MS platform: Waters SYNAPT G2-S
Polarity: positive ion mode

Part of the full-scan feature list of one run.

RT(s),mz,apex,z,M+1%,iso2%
18,255.946,2.3e2,-,-,-
22,357.838,3.7e2,-,-,-
51,170.081,1.3e3,-,-,-
51,148.062,1.1e3,-,-,-
51,155.045,1.0e3,-,-,-
51,314.090,1.0e3,-,-,-
51,114.092,9.2e2,-,-,-
51,188.128,8.9e2,-,-,-
59,389.133,1.4e3,-,-,-
59,173.962,1.3e3,-,-,-
59,347.977,1.2e3,-,-,-
59,263.957,1.0e3,-,-,-
59,328.961,9.1e2,-,-,-
59,145.967,9.0e2,-,-,-
59,261.987,8.6e2,-,-,-
59,349.139,7.1e2,-,-,-
59,101.977,7.1e2,-,-,-
59,242.983,6.6e2,-,-,-
59,230.081,5.6e2,-,-,-
59,332.114,4.1e2,-,-,-
62,350.124,8.2e2,-,-,-
62,155.951,6.2e2,-,-,-
62,131.951,5.7e2,-,-,-
62,111.007,5.4e2,-,-,-
62,172.097,5.0e2,-,-,-
62,140.986,4.5e2,-,-,-
62,354.130,4.4e2,-,-,-
62,183.066,3.7e2,-,-,-
66,163.087,1.0e3,-,-,-
66,230.012,9.5e2,-,-,-
66,194.960,8.9e2,-,-,-
66,124.992,8.4e2,-,-,-
66,121.077,5.1e2,-,-,-
66,168.981,5.0e2,-,-,-
70,143.035,1.4e3,-,-,-
70,303.073,1.4e3,-,-,-
70,230.103,1.3e3,-,-,-
70,327.080,1.3e3,-,-,-
70,168.029,7.2e2,-,-,-
70,310.099,5.0e2,-,-,-
70,341.029,3.9e2,-,-,-
70,183.946,3.6e2,-,-,-
70,114.972,3.6e2,-,-,-
70,135.093,3.3e2,-,-,-
74,119.017,1.4e3,-,-,-
74,156.981,1.3e3,-,-,-
74,272.111,6.1e2,-,-,-
74,281.074,5.6e2,-,-,-
74,153.912,5.5e2,-,-,-
74,280.094,5.5e2,-,-,-
74,193.930,5.4e2,-,-,-
74,130.967,3.7e2,-,-,-
74,297.050,3.3e2,-,-,-
74,154.967,3.2e2,-,-,-
74,138.971,2.9e2,-,-,-
79,367.064,1.3e3,1,21,-
79,164.107,9.7e2,-,-,-
79,265.025,8.0e2,-,-,-
79,126.972,6.8e2,-,-,-
79,159.957,6.3e2,-,-,-
79,149.071,4.9e2,-,-,-
79,267.077,4.4e2,-,-,-
79,100.958,4.2e2,-,-,-
79,309.179,3.8e2,-,-,-
79,275.879,2.7e2,-,-,-
82,185.093,1.2e3,-,-,-
82,156.139,9.6e2,-,-,-
82,223.907,6.4e2,-,-,-
82,167.918,5.6e2,-,-,-
82,209.928,4.8e2,-,-,-
82,311.124,4.5e2,-,-,-
82,215.972,4.3e2,-,-,-
82,414.270,3.6e2,-,-,-
82,116.952,2.8e2,-,-,-
82,237.934,2.5e2,-,-,-
87,110.061,1.3e3,-,-,-
87,190.018,9.9e2,-,-,-
87,268.911,8.9e2,-,-,-
87,144.993,6.9e2,-,-,-
87,143.003,6.0e2,-,-,-
87,176.070,5.3e2,-,-,-
87,142.968,5.0e2,-,-,-
87,191.942,4.5e2,-,-,-
87,169.048,2.1e2,-,-,-
90,190.934,1.0e3,-,-,-
90,151.923,9.5e2,-,-,-
90,209.940,5.7e2,-,-,-
90,171.064,5.4e2,-,-,-
90,301.077,5.4e2,-,-,-
93,232.065,1.4e3,-,-,-
93,167.032,1.1e3,-,-,-
93,261.083,1.0e3,-,-,-
93,143.035,8.9e2,-,-,-
93,148.041,8.6e2,-,-,-
93,341.048,8.5e2,-,-,-
93,236.940,6.0e2,-,-,-
93,112.957,5.5e2,-,-,-
93,157.098,5.4e2,-,-,-
93,300.051,4.6e2,-,-,-
93,208.943,4.3e2,-,-,-
93,250.901,3.1e2,-,-,-
98,141.959,8.5e2,-,-,-
98,158.962,4.2e2,-,-,-
98,115.967,3.5e2,-,-,-
98,187.127,2.7e2,-,-,-
102,350.088,6.8e2,-,-,-
102,125.987,3.8e2,-,-,-
115,223.109,1.4e3,-,-,-
115,166.050,1.3e3,-,-,-
115,204.103,1.1e3,-,-,-
115,193.098,1.0e3,-,-,-
115,211.144,8.4e2,-,-,-
118,191.082,1.4e3,-,-,-
118,264.123,1.1e3,-,-,-
118,246.113,1.1e3,-,-,-
118,204.086,1.1e3,-,-,-
118,254.140,1.0e3,-,-,-
122,209.044,1.4e3,-,-,-
122,262.107,1.4e3,-,-,-
122,162.022,1.3e3,-,-,-
122,267.083,1.2e3,-,-,-
122,234.113,1.2e3,-,-,-
122,258.113,1.1e3,-,-,-
122,215.140,1.1e3,-,-,-
122,441.137,9.5e2,-,-,-
122,165.103,8.0e2,-,-,-
127,259.079,1.3e3,-,-,-
127,246.077,1.2e3,-,-,-
127,208.134,1.2e3,-,-,-
127,443.188,1.1e3,-,-,-
127,467.116,1.1e3,-,-,-
127,292.116,1.0e3,-,-,-
130,278.102,1.4e3,-,-,-
130,181.086,1.2e3,-,-,-
130,202.087,1.1e3,-,-,-
130,193.085,1.1e3,-,-,-
130,369.115,9.4e2,-,-,-
135,355.102,9.5e2,-,-,-
135,135.117,8.9e2,-,-,-
138,251.089,1.4e3,-,-,-
138,443.153,1.3e3,-,-,-
138,407.095,1.3e3,-,-,-
138,231.114,1.3e3,-,-,-
138,405.114,1.2e3,-,-,-
138,337.090,1.1e3,-,-,-
138,467.188,9.9e2,-,-,-
138,295.118,7.4e2,-,-,-
138,366.119,7.3e2,-,-,-
143,313.161,1.1e3,-,-,-
143,353.158,7.3e2,-,-,-
143,277.068,6.3e2,-,-,-
147,182.059,1.4e3,-,-,-
147,133.065,1.4e3,-,-,-
147,357.117,1.1e3,-,-,-
147,373.148,1.1e3,-,-,-
147,247.130,9.3e2,-,-,-
150,209.079,1.3e3,-,-,-
150,311.183,9.5e2,-,-,-
150,469.203,9.5e2,-,-,-
150,219.101,9.2e2,-,-,-
150,209.154,5.8e2,-,-,-
150,323.145,4.8e2,-,-,-
155,305.099,6.4e2,-,-,-
155,343.136,5.5e2,-,-,-
159,131.086,1.2e3,-,-,-
159,237.111,4.9e2,-,-,-
159,471.182,3.8e2,-,-,-
163,302.102,1.4e3,-,-,-
163,139.076,9.3e2,-,-,-
163,103.055,8.1e2,-,-,-
163,231.102,6.9e2,-,-,-
163,414.270,6.6e2,-,-,-
163,399.165,6.6e2,-,-,-
163,217.087,4.7e2,-,-,-
163,109.102,4.6e2,-,-,-
167,147.080,1.2e3,-,-,-
167,207.138,1.0e3,-,-,-
167,315.128,8.5e2,-,-,-
167,173.096,6.8e2,-,-,-
167,163.112,6.2e2,-,-,-
167,161.133,5.8e2,-,-,-
167,205.123,5.8e2,-,-,-
172,489.192,8.4e2,-,-,-
172,187.126,7.2e2,-,-,-
172,201.957,6.6e2,-,-,-
172,129.070,6.2e2,-,-,-
172,231.065,5.2e2,-,-,-
172,147.118,5.1e2,-,-,-
172,203.107,5.1e2,-,-,-
172,179.107,4.4e2,-,-,-
175,239.126,9.3e2,-,-,-
179,453.207,1.1e3,-,-,-
179,220.112,4.0e2,-,-,-
183,311.183,1.2e3,-,-,-
183,415.089,7.7e2,-,-,-
183,137.098,6.2e2,-,-,-
183,175.148,5.7e2,-,-,-
183,111.081,5.4e2,-,-,-
183,219.175,5.3e2,-,-,-
183,201.165,5.0e2,-,-,-
183,447.124,4.3e2,-,-,-
183,229.156,3.2e2,-,-,-
187,261.073,3.5e2,-,-,-
192,269.150,1.1e3,-,-,-
192,298.165,1.1e3,-,-,-
192,147.081,9.5e2,-,-,-
192,467.152,7.6e2,-,-,-
192,461.105,4.0e2,-,-,-
192,454.215,2.6e2,-,-,-
192,116.071,2.5e2,-,-,-
195,469.171,1.4e3,-,-,-
195,173.133,1.1e3,-,-,-
195,193.052,9.6e2,-,-,-
195,151.039,8.2e2,-,-,-
195,411.165,7.9e2,-,-,-
195,386.152,7.5e2,-,-,-
195,481.218,5.4e2,-,-,-
195,157.102,4.1e2,-,-,-
195,313.112,4.0e2,-,-,-
195,210.113,3.7e2,-,-,-
195,337.163,3.2e2,-,-,-
195,224.032,2.8e2,-,-,-
195,355.130,2.6e2,-,-,-
200,293.138,1.1e3,-,-,-
200,235.059,6.7e2,-,-,-
200,409.141,6.1e2,-,-,-
200,111.969,3.2e2,-,-,-
200,265.118,3.1e2,-,-,-
200,215.017,2.8e2,-,-,-
200,167.071,2.2e2,-,-,-
203,130.066,1.4e3,-,-,-
203,139.989,1.1e3,-,-,-
203,179.065,1.1e3,-,-,-
203,327.105,1.1e3,-,-,-
203,455.225,6.5e2,-,-,-
203,101.941,3.9e2,-,-,-
203,123.117,3.6e2,-,-,-
203,307.862,3.4e2,-,-,-
207,148.076,1.3e3,-,-,-
207,199.022,1.2e3,-,-,-
207,232.102,1.0e3,-,-,-
207,136.932,8.7e2,-,-,-
207,277.106,8.6e2,-,-,-
207,259.096,5.6e2,-,-,-
207,225.125,4.7e2,-,-,-
207,221.154,3.2e2,-,-,-
207,271.097,3.2e2,-,-,-
207,193.917,2.7e2,-,-,-
211,163.076,1.2e3,-,-,-
211,295.097,8.6e2,-,-,-
211,233.153,5.9e2,-,-,-
211,447.197,5.4e2,-,-,-
211,250.111,5.0e2,-,-,-
211,116.951,4.0e2,-,-,-
211,371.168,3.9e2,-,-,-
211,215.125,3.3e2,-,-,-
211,325.058,2.9e2,-,-,-
211,134.061,2.3e2,-,-,-
215,136.077,6.5e2,-,-,-
215,214.086,5.3e2,-,-,-
215,280.096,5.2e2,-,-,-
215,191.937,4.4e2,-,-,-
215,138.991,4.2e2,-,-,-
215,232.987,3.7e2,-,-,-
215,125.096,3.6e2,-,-,-
215,153.067,2.8e2,-,-,-
220,401.144,6.1e2,-,-,-
220,357.150,4.1e2,-,-,-
223,407.131,9.0e2,-,-,-
223,237.935,5.4e2,-,-,-
223,152.073,3.0e2,-,-,-
223,304.156,2.3e2,-,-,-
223,266.916,2.1e2,-,-,-
223,230.890,1.5e2,-,-,-
228,307.116,1.2e3,-,-,-
228,267.156,9.8e2,-,-,-
228,189.092,9.5e2,-,-,-
228,149.097,9.4e2,-,-,-
228,407.167,8.6e2,-,-,-
228,221.117,6.6e2,-,-,-
228,203.107,4.5e2,-,-,-
228,209.152,4.2e2,-,-,-
228,179.918,4.2e2,-,-,-
228,171.100,3.1e2,-,-,-
228,325.054,2.8e2,-,-,-
231,161.097,1.3e3,-,-,-
231,141.959,1.2e3,-,-,-
231,305.186,7.3e2,-,-,-
231,477.137,7.1e2,-,-,-
231,131.951,7.0e2,-,-,-
231,287.088,6.6e2,-,-,-
231,253.142,5.2e2,-,-,-
231,279.121,4.5e2,-,-,-
231,424.129,2.3e2,-,-,-
235,165.055,1.0e3,-,-,-
235,223.096,1.0e3,-,-,-
235,497.127,9.1e2,-,-,-
235,167.108,8.5e2,-,-,-
235,229.082,7.0e2,-,-,-
235,129.071,3.5e2,-,-,-
235,174.127,2.0e2,-,-,-
239,484.151,1.3e3,-,-,-
239,137.061,1.3e3,-,-,-
239,405.114,1.1e3,-,-,-
239,397.146,7.8e2,-,-,-
239,421.113,7.3e2,-,-,-
239,250.119,3.6e2,-,-,-
239,341.161,2.6e2,-,-,-
239,277.143,2.5e2,-,-,-
243,208.944,9.0e2,-,-,-
243,209.939,8.8e2,-,-,-
243,114.972,8.3e2,-,-,-
243,387.165,3.7e2,-,-,-
243,215.127,3.2e2,-,-,-
243,138.963,1.9e2,-,-,-
243,193.930,1.4e2,-,-,-
248,147.044,7.9e2,-,-,-
248,275.886,2.5e2,-,-,-
248,143.960,2.3e2,-,-,-
248,140.964,2.2e2,-,-,-
251,159.957,1.1e3,-,-,-
251,471.183,1.0e3,-,-,-
251,223.907,9.5e2,-,-,-
251,214.918,4.7e2,-,-,-
251,231.100,3.8e2,-,-,-
251,277.107,2.7e2,-,-,-
251,149.024,2.6e2,-,-,-
251,309.182,2.1e2,-,-,-
256,451.194,1.2e3,-,-,-
256,133.065,8.8e2,-,-,-
256,192.949,5.7e2,-,-,-
256,156.043,5.2e2,-,-,-
256,207.111,3.9e2,-,-,-
259,191.941,8.0e2,-,-,-
259,523.251,7.2e2,-,-,-
259,145.931,3.5e2,-,-,-
263,117.070,1.3e3,-,-,-
263,397.147,1.1e3,-,-,-
263,409.147,1.1e3,-,-,-
267,455.188,9.0e2,-,-,-
267,229.156,8.6e2,-,-,-
267,413.140,8.5e2,-,-,-
267,157.102,8.2e2,-,-,-
267,191.107,6.0e2,-,-,-
267,173.098,4.7e2,-,-,-
267,332.096,3.8e2,-,-,-
267,469.172,2.3e2,-,-,-
267,239.088,1.7e2,-,-,-
271,213.127,1.1e3,-,-,-
271,132.081,1.0e3,-,-,-
271,173.134,8.8e2,-,-,-
271,121.102,8.7e2,-,-,-
271,141.070,8.6e2,-,-,-
271,161.096,8.2e2,-,-,-
271,217.123,7.9e2,-,-,-
271,207.138,7.4e2,-,-,-
271,151.113,6.8e2,-,-,-
271,145.063,6.6e2,-,-,-
271,154.967,6.6e2,-,-,-
271,115.055,6.3e2,-,-,-
271,223.097,5.0e2,-,-,-
271,113.941,4.6e2,-,-,-
271,175.148,4.4e2,-,-,-
276,253.142,1.2e3,-,-,-
276,235.132,1.1e3,-,-,-
276,116.976,4.3e2,-,-,-
276,111.969,2.8e2,-,-,-
279,112.957,1.1e3,-,-,-
279,233.154,8.7e2,-,-,-
279,179.918,4.8e2,-,-,-
279,230.889,2.2e2,-,-,-
284,148.113,5.1e2,-,-,-
284,135.993,3.9e2,-,-,-
284,143.959,3.0e2,-,-,-
284,279.865,2.7e2,-,-,-
287,118.066,1.1e3,-,-,-
287,291.121,8.4e2,-,-,-
287,147.082,5.4e2,-,-,-
287,237.938,4.6e2,-,-,-
287,273.112,4.3e2,-,-,-
287,325.056,2.7e2,-,-,-
291,181.933,6.3e2,-,-,-
291,309.937,4.6e2,-,-,-
291,102.014,3.4e2,-,-,-
291,307.862,2.8e2,-,-,-
291,356.243,2.7e2,-,-,-
291,156.891,2.3e2,-,-,-
291,225.112,1.9e2,-,-,-
295,121.066,1.2e3,-,-,-
295,163.076,6.9e2,-,-,-
295,184.886,5.2e2,-,-,-
295,411.200,3.2e2,-,-,-
295,317.117,3.2e2,-,-,-
295,166.960,2.9e2,-,-,-
295,133.912,2.7e2,-,-,-
295,279.864,2.7e2,-,-,-
299,158.962,1.0e3,-,-,-
299,193.133,3.6e2,-,-,-
299,220.934,3.0e2,-,-,-
299,309.176,2.8e2,-,-,-
